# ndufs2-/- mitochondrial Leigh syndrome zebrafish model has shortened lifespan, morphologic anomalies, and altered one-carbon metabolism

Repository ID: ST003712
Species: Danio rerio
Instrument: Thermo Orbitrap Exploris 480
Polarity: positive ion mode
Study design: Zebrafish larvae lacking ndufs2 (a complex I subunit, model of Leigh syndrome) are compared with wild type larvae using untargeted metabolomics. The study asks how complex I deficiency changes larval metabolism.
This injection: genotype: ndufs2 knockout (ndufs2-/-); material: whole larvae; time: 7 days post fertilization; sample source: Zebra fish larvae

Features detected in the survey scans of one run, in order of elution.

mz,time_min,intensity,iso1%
203.139,5.09,2.0e5,-
206.068,5.09,1.4e5,-
256.095,5.09,1.1e5,-
599.132,5.09,1.1e5,-
354.240,5.09,9.4e4,-
188.092,5.09,7.6e4,-
294.084,5.12,1.6e6,14
252.073,5.12,6.8e5,13
234.063,5.12,2.9e5,-
240.121,5.12,2.8e5,-
271.075,5.12,2.5e5,-
332.040,5.12,2.4e5,-
168.077,5.12,2.2e5,-
219.136,5.12,1.9e5,-
136.022,5.12,1.7e5,-
583.256,5.12,1.2e5,-
280.130,5.12,8.5e4,-
354.022,5.12,7.5e4,-
195.099,5.14,6.6e5,-
316.066,5.14,3.5e5,-
218.143,5.14,2.8e5,-
218.144,5.14,1.5e5,-
656.435,5.14,1.2e5,-
276.192,5.17,1.4e5,-
199.002,5.17,1.2e5,-
231.085,5.17,8.5e4,-
132.102,5.19,1.8e6,-
183.062,5.19,1.3e6,-
190.155,5.19,2.7e5,-
149.019,5.19,1.6e5,-
242.152,5.19,1.5e5,-
164.993,5.19,8.8e4,-
209.028,5.19,8.1e4,-
808.587,5.19,7.6e4,-
285.145,5.21,1.8e6,-
318.085,5.21,1.7e5,-
194.103,5.21,1.7e5,-
132.988,5.21,9.7e4,-
229.159,5.21,8.1e4,-
551.152,5.21,8.0e4,-
261.145,5.24,1.3e6,-
237.076,5.24,8.4e5,-
651.130,5.24,3.4e5,24
189.124,5.24,1.8e5,-
342.240,5.24,1.8e5,-
657.138,5.24,1.3e5,-
199.192,5.24,7.9e4,-
635.156,5.26,4.5e5,28
258.060,5.26,3.5e5,-
493.119,5.26,8.3e4,-
340.051,5.26,8.3e4,-
575.135,5.26,7.8e4,-
112.051,5.28,4.6e5,-
129.103,5.28,3.4e5,-
354.153,5.28,2.4e5,-
124.087,5.28,1.7e5,-
246.134,5.28,1.6e5,-
466.121,5.28,1.2e5,-
274.034,5.28,1.2e5,-
400.072,5.28,1.1e5,-
394.068,5.28,7.9e4,-
250.080,5.28,7.8e4,-
296.016,5.31,4.0e5,12
214.065,5.31,3.7e5,-
318.192,5.31,3.4e5,22
367.095,5.31,3.1e5,-
228.099,5.31,1.2e5,-
184.120,5.31,7.6e4,-
126.067,5.33,1.8e6,6
202.156,5.33,6.6e5,12
280.042,5.33,5.1e5,13
104.071,5.33,4.9e5,-
219.135,5.33,4.4e5,-
317.998,5.33,1.9e5,-
311.990,5.33,1.2e5,-
333.972,5.33,1.1e5,-
270.149,5.33,1.0e5,-
266.055,5.33,9.7e4,-
195.065,5.33,8.4e4,-
301.140,5.33,7.6e4,-
166.087,5.35,1.4e6,-
176.140,5.35,1.4e6,-
286.149,5.35,7.2e5,6
302.024,5.35,1.3e5,-
354.105,5.35,1.2e5,-
223.108,5.35,9.6e4,-
269.162,5.35,9.4e4,-
247.005,5.35,8.1e4,-
132.102,5.38,1.4e6,-
104.993,5.38,4.3e5,-
160.902,5.38,1.9e5,-
202.072,5.38,1.9e5,-
144.928,5.38,1.7e5,-
728.395,5.38,1.6e5,-
124.087,5.38,1.5e5,-
128.954,5.38,8.8e4,-
165.051,5.40,2.0e6,-
183.062,5.40,1.6e6,-
160.097,5.40,1.1e6,9
185.059,5.40,2.3e5,-
